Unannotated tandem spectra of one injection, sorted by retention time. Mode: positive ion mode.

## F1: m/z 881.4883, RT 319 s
M/Z;Intensity
466.240;3
508.248;6
631.320;25
632.320;10
633.333;43
634.337;16
635.347;4
756.404;3
757.410;6
758.418;5
759.428;6
760.432;3
879.471;35
881.488;100

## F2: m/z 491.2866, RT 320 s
M/Z;Intensity
118.087;1
375.202;1
472.345;1
489.312;1
491.287;100

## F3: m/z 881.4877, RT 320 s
M/Z;Intensity
508.248;4
591.322;4
631.318;38
632.324;15
633.334;45
634.338;21
635.340;5
756.399;4
757.412;6
758.416;5
759.427;10
760.433;5
879.472;50
881.487;100

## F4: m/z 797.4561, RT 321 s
M/Z;Intensity
131.086;4
133.087;3
180.104;4
207.065;5
264.092;6
301.155;5
303.175;11
343.170;4
382.152;3
437.183;4
591.319;4
593.335;4
795.435;4
797.456;100

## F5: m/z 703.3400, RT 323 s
M/Z;Intensity
301.157;7
381.148;10
437.175;8
453.170;36
454.177;33
455.185;55
456.189;16
539.228;6
578.255;100
579.258;37
580.268;34
581.275;10
593.338;6
703.339;51

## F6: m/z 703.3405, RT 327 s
M/Z;Intensity
382.156;5
437.174;8
453.171;15
454.179;14
455.184;47
456.193;29
457.198;11
578.255;38
579.258;15
580.271;100
581.274;36
582.283;18
701.375;6
703.338;17

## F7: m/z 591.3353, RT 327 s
M/Z;Intensity
133.087;13
180.103;16
301.158;15
303.173;8
343.168;41
344.175;32
345.181;8
466.236;24
467.238;12
468.247;10
470.270;8
567.300;7
589.358;14
591.337;100

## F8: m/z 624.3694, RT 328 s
M/Z;Intensity
477.992;4
540.010;11
558.021;4
622.033;100
624.370;27

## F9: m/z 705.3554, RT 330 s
M/Z;Intensity
133.086;8
143.108;22
290.107;6
301.155;5
303.171;5
455.185;45
456.192;26
457.196;9
580.269;100
581.273;44
582.276;14
703.372;12
703.423;7
705.355;54

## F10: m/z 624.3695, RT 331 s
M/Z;Intensity
477.993;4
540.010;11
622.034;100

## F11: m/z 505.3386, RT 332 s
M/Z;Intensity
132.103;5
133.105;2
143.086;2
145.102;3
159.119;2
161.133;3
166.088;3
301.157;3
355.266;3
389.200;2
449.218;3
502.278;6
503.299;11
505.339;100

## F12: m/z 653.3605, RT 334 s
M/Z;Intensity
206.081;7
238.109;100
239.114;15
301.158;8
361.177;5
650.388;6
651.397;13

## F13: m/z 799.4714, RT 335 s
M/Z;Intensity
143.107;1
177.114;1
180.102;1
301.158;2
303.174;1
343.170;1
367.156;1
385.097;2
429.120;2
473.152;1
591.324;1
796.439;2
797.449;6
799.472;100

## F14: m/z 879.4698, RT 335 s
M/Z;Intensity
513.287;5
587.282;4
629.303;48
630.308;23
631.314;9
638.373;6
682.361;6
753.377;9
754.383;10
755.392;15
756.394;14
757.407;4
877.454;74
879.471;100

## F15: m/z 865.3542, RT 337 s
M/Z;Intensity
105.070;2
117.071;3
119.087;2
131.083;3
289.158;2
299.145;3
593.329;4
595.350;3
726.369;3
740.286;3
743.334;3
862.401;3
863.442;6
865.354;100

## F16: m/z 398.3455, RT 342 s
M/Z;Intensity
81.072;1
98.097;2
105.070;2
124.077;1
145.100;2
147.118;2
157.101;2
171.117;1
275.111;2
277.142;2
332.258;2
337.166;2
338.166;2
398.345;100

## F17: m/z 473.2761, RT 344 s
M/Z;Intensity
452.321;71
453.324;32
470.330;100
471.334;56
473.276;72

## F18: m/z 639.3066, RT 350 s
M/Z;Intensity
301.158;100
302.159;25
303.136;13
329.152;16
429.169;51
430.171;13
431.185;36
516.237;33
636.169;25
636.405;82
637.171;14
637.295;36
637.382;67
639.307;27

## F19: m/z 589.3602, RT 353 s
M/Z;Intensity
166.090;5
180.103;75
301.158;9
303.172;38
343.168;24
344.174;14
457.241;8
465.239;9
465.736;5
468.252;8
586.331;8
587.248;5
587.342;12
589.361;100

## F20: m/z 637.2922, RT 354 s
M/Z;Intensity
166.086;6
180.103;5
301.157;22
302.158;5
303.169;5
419.734;6
501.269;7
501.769;5
509.266;5
509.766;4
633.388;11
634.390;72
635.400;100
637.292;7

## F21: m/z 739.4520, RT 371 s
M/Z;Intensity
739.452;100

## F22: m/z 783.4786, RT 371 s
M/Z;Intensity
309.261;18
310.264;4
337.256;7
338.260;2
355.267;29
356.270;8
373.277;38
374.281;10
391.288;17
392.291;4
783.479;100

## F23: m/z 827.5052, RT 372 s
M/Z;Intensity
171.140;1
309.261;1
355.268;1
373.277;2
391.288;1
435.255;1
827.505;100

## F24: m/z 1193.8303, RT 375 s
M/Z;Intensity
413.270;100
414.274;25
415.276;4
803.549;10
804.553;6

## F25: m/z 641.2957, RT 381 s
M/Z;Intensity
119.086;6
343.134;100
344.138;20
345.134;5
361.146;5
399.218;5
459.239;7
519.261;12
521.271;5
578.269;6
579.281;24
581.267;6
638.291;11
639.301;34

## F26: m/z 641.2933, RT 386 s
M/Z;Intensity
199.150;24
259.171;7
343.134;100
344.136;18
461.220;9
519.260;8
521.242;16
578.272;7
579.281;20
581.262;30
582.266;9
638.293;9
639.302;32
641.286;49

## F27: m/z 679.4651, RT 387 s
M/Z;Intensity
133.087;1
199.153;1
343.133;4
357.149;4
358.152;1
369.153;1
563.283;1
617.355;1
621.291;1
676.341;1
676.392;1
677.297;2
677.412;11
679.464;100

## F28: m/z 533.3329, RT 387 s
M/Z;Intensity
145.102;1
148.005;24
149.007;1
375.198;1
384.220;7
396.223;1
530.343;3
531.350;15
533.333;100

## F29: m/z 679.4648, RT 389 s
M/Z;Intensity
133.086;1
166.088;1
177.114;1
199.149;2
200.156;1
357.149;3
358.150;1
369.152;2
617.389;1
621.297;1
676.386;1
677.328;1
677.413;12
679.464;100

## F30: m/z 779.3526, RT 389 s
M/Z;Intensity
133.086;10
143.035;9
145.051;7
177.114;6
225.008;17
485.289;5
577.401;7
735.362;57
736.365;23
737.366;8
775.491;10
776.491;19
777.500;100
779.351;68

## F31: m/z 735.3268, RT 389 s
M/Z;Intensity
143.035;6
145.050;4
225.009;5
323.262;5
357.147;4
691.331;7
731.464;5
732.462;13
733.475;100
735.326;6

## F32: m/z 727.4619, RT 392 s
M/Z;Intensity
413.269;19
414.273;5
415.284;100
416.288;28
417.290;4
433.295;13

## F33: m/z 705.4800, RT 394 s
M/Z;Intensity
195.139;4
215.180;5
221.155;5
247.171;5
321.260;4
337.255;15
338.258;4
339.270;8
355.265;38
356.269;10
357.281;100
358.284;27
373.276;15

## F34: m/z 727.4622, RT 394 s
M/Z;Intensity
337.106;11
413.268;94
414.272;24
415.284;100
416.288;26
417.290;4
433.294;13
725.335;6

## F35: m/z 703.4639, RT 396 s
M/Z;Intensity
171.138;5
213.166;5
281.192;5
319.245;7
337.255;41
338.258;12
355.265;100
356.269;27
357.280;25
358.285;6
373.276;33
374.279;10
405.166;7
701.404;6

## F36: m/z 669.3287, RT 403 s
M/Z;Intensity
357.149;100
358.152;19
359.146;4
547.290;5
607.312;7
666.320;7
667.331;16
669.331;7

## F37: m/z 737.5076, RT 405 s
M/Z;Intensity
297.187;4
301.152;2
379.189;2
499.234;2
559.257;2
619.283;3
621.330;2
679.304;7
680.302;2
681.348;3
734.382;2
734.480;3
735.491;35
737.506;100

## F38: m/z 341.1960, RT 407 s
M/Z;Intensity
86.098;10
93.071;8
95.086;13
97.101;4
119.085;6
199.172;13
280.266;7
283.190;5
298.275;8
322.316;12
326.272;5
339.255;5
339.343;6
341.194;100

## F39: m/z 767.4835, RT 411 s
M/Z;Intensity
767.483;100

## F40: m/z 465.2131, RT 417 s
M/Z;Intensity
149.097;17
189.128;11
365.152;11
381.125;6
383.159;9
385.295;100
386.299;19
399.130;5
401.168;10
419.178;29
420.183;5
435.151;9
437.193;8
463.361;10

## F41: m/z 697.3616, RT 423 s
M/Z;Intensity
371.166;100
372.169;23
373.165;4
520.328;6
695.366;5
697.372;11

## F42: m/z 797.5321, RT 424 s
M/Z;Intensity
171.139;4
795.385;2
795.551;53
797.530;100

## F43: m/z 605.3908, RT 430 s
M/Z;Intensity
89.061;1
133.087;1
177.113;1
369.245;2
429.266;4
487.271;1
489.286;5
547.291;2
549.308;10
550.310;2
602.398;9
603.412;26
605.392;100

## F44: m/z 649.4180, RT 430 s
M/Z;Intensity
89.061;1
133.087;2
463.256;1
531.296;1
531.980;1
532.317;1
591.319;1
645.424;2
646.428;19
647.438;16
649.419;100

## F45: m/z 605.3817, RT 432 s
M/Z;Intensity
429.259;7
487.266;4
489.280;9
547.286;7
549.302;16
602.394;17
603.405;100
605.384;37

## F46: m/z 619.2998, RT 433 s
M/Z;Intensity
133.084;2
393.964;5
413.970;3
415.968;3
455.980;4
475.987;5
477.982;9
499.354;5
539.998;24
558.009;8
563.273;3
616.354;3
617.375;11
619.300;100

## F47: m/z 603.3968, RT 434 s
M/Z;Intensity
89.058;3
133.083;6
177.109;3
229.191;4
301.212;2
487.257;3
547.280;5
601.383;60
603.397;100

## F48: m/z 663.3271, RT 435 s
M/Z;Intensity
89.058;1
133.084;2
177.110;1
543.380;4
544.380;1
660.378;2
660.879;1
661.397;5
663.327;100

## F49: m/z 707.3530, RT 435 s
M/Z;Intensity
89.060;1
133.084;1
177.109;1
469.251;1
529.269;1
587.405;2
589.291;1
649.312;2
650.314;1
704.404;3
704.905;2
705.415;4
707.353;100

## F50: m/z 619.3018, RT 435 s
M/Z;Intensity
133.084;8
393.967;9
413.972;6
415.966;5
455.981;7
475.988;9
477.983;18
499.355;6
539.998;40
558.008;13
563.276;5
616.353;5
617.371;13
619.302;100

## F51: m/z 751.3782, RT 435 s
M/Z;Intensity
89.059;1
133.084;2
177.110;1
631.433;1
651.446;1
693.338;1
748.431;3
748.931;2
749.440;3
751.378;100

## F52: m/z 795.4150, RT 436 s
M/Z;Intensity
89.060;1
133.086;2
177.113;1
675.467;1
694.479;1
695.483;1
791.484;1
791.986;2
792.479;3
792.969;1
793.475;3
795.415;100

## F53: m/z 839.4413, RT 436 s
M/Z;Intensity
89.060;1
133.086;2
177.112;1
279.211;1
721.342;1
738.506;1
739.510;1
781.361;3
782.365;1
835.509;1
836.015;1
836.506;2
837.503;2
839.441;100

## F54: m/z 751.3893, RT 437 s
M/Z;Intensity
89.060;2
133.086;3
177.112;2
631.442;1
651.453;1
693.344;1
747.962;2
748.447;3
748.946;2
749.448;4
751.389;100

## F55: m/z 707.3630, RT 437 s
M/Z;Intensity
89.060;2
133.086;3
169.194;1
177.112;2
529.280;1
587.414;2
588.420;1
589.298;1
649.322;1
703.936;2
704.419;3
704.915;3
705.424;5
707.363;100

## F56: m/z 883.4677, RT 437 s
M/Z;Intensity
89.060;1
133.086;2
177.112;2
781.530;1
782.530;2
783.534;1
803.571;1
880.531;1
881.420;1
881.527;3
883.467;100

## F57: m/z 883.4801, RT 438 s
M/Z;Intensity
89.061;1
133.088;3
177.115;2
257.251;1
301.277;1
782.542;1
783.543;1
803.582;1
881.438;1
881.540;7
883.479;100

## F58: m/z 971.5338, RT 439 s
M/Z;Intensity
89.062;2
133.088;4
177.115;3
221.141;1
257.251;1
301.278;1
870.598;2
871.599;1
891.641;1
892.642;1
969.485;1
969.592;14
971.533;100

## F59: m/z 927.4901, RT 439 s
M/Z;Intensity
89.060;2
133.085;5
177.111;3
213.220;1
221.136;1
257.247;1
301.272;1
826.556;2
827.558;1
847.597;1
925.438;2
925.546;19
927.489;100

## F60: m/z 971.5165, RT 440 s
M/Z;Intensity
89.060;2
133.086;4
177.111;3
870.585;2
871.586;1
891.619;2
969.573;29
971.515;100

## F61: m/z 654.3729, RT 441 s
M/Z;Intensity
89.058;4
121.062;2
133.083;6
177.108;3
247.200;2
407.194;2
451.219;3
651.330;12
651.372;6
651.833;8
652.027;5
652.360;7
652.696;3
654.367;100

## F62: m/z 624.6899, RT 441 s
M/Z;Intensity
133.083;6
477.978;5
539.993;12
622.014;100
622.678;7
623.015;22
624.683;92

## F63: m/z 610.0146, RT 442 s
M/Z;Intensity
89.058;5
121.062;3
133.083;9
177.108;5
247.199;3
407.194;3
451.219;3
607.306;14
607.350;10
607.807;9
607.851;7
608.002;8
608.336;10
610.008;100

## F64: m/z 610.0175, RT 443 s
M/Z;Intensity
89.059;5
121.062;4
133.083;9
144.074;3
177.109;4
247.202;3
451.221;3
607.310;10
607.354;9
607.810;7
607.854;7
608.004;9
608.341;10
610.011;100

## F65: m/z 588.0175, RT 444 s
M/Z;Intensity
89.058;68
121.063;53
133.083;100
177.109;51
227.196;26
247.202;35
301.149;55
407.196;45
451.223;51
495.247;40
585.296;71
585.340;97
585.798;42
585.844;68

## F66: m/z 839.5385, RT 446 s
M/Z;Intensity
837.504;5
838.006;4
839.539;100

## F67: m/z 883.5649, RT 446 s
M/Z;Intensity
227.203;1
881.531;2
882.032;2
883.565;100

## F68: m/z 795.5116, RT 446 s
M/Z;Intensity
133.087;1
793.478;7
793.979;6
795.513;100

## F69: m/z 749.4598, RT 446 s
M/Z;Intensity
89.061;5
102.069;2
121.066;3
124.082;3
133.087;12
165.092;2
177.113;6
227.202;34
228.205;6
247.207;4
291.233;4
746.443;4
746.946;3
749.451;100

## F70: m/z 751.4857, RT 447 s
M/Z;Intensity
749.451;4
749.953;3
751.486;100

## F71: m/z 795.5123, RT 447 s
M/Z;Intensity
793.479;1
793.980;1
795.513;100

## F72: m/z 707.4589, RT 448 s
M/Z;Intensity
133.086;1
705.425;3
705.926;2
707.460;100

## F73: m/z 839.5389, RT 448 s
M/Z;Intensity
227.202;1
837.506;1
838.006;1
839.539;100

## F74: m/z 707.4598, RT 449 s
M/Z;Intensity
705.425;1
705.927;1
707.461;100

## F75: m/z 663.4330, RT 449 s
M/Z;Intensity
463.256;1
661.400;1
661.900;1
663.435;100

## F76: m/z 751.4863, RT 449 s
M/Z;Intensity
149.133;1
163.149;1
195.139;1
323.276;1
341.286;1
359.297;6
360.300;1
751.486;100

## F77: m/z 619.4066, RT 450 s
M/Z;Intensity
419.229;1
619.408;100

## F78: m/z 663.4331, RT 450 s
M/Z;Intensity
663.434;100
663.778;2
663.867;1

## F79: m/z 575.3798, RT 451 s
M/Z;Intensity
375.202;1
575.381;100

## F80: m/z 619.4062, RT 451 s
M/Z;Intensity
419.228;1
619.407;100

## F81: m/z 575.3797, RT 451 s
M/Z;Intensity
375.201;1
575.381;100

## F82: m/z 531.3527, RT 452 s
M/Z;Intensity
331.174;2
531.354;100

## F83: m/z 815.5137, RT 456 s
M/Z;Intensity
812.416;1
815.513;100

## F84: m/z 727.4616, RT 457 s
M/Z;Intensity
227.201;1
605.330;1
665.351;1
724.397;1
725.376;3
727.462;100

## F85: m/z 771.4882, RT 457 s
M/Z;Intensity
184.074;1
397.272;6
398.275;2
771.488;100

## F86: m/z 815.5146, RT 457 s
M/Z;Intensity
184.073;1
812.415;1
813.478;1
815.514;100

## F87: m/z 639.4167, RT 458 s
M/Z;Intensity
227.204;1
399.257;1
457.300;1
459.278;2
460.282;1
517.321;1
519.300;3
520.304;1
553.307;1
577.343;1
579.323;5
580.325;2
637.364;2
639.417;100

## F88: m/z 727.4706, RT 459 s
M/Z;Intensity
133.089;1
227.204;1
385.184;1
485.296;1
545.317;2
605.338;2
606.341;1
664.383;1
665.360;4
666.364;1
724.408;2
725.383;9
727.471;100

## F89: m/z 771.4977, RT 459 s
M/Z;Intensity
89.061;1
133.088;1
184.076;4
227.202;1
397.278;10
398.281;3
768.444;1
769.459;1
769.959;1
771.498;100

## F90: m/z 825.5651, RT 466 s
M/Z;Intensity
325.278;1
583.332;1
643.355;1
703.373;2
704.380;1
763.397;3
764.404;1
822.518;1
823.419;16
823.541;1
825.565;100

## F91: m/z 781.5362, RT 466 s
M/Z;Intensity
133.088;1
325.276;1
723.368;1
778.488;1
778.976;1
779.505;1
781.536;100

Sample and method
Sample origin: Homo sapiens
Instrument: maXis
Preparation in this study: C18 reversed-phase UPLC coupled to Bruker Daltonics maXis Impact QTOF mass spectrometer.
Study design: Human fecal samples analysed by untargeted LC-MS metabolomics.
Method: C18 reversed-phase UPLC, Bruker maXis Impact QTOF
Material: feces
Project: ONR - Human- QTOF
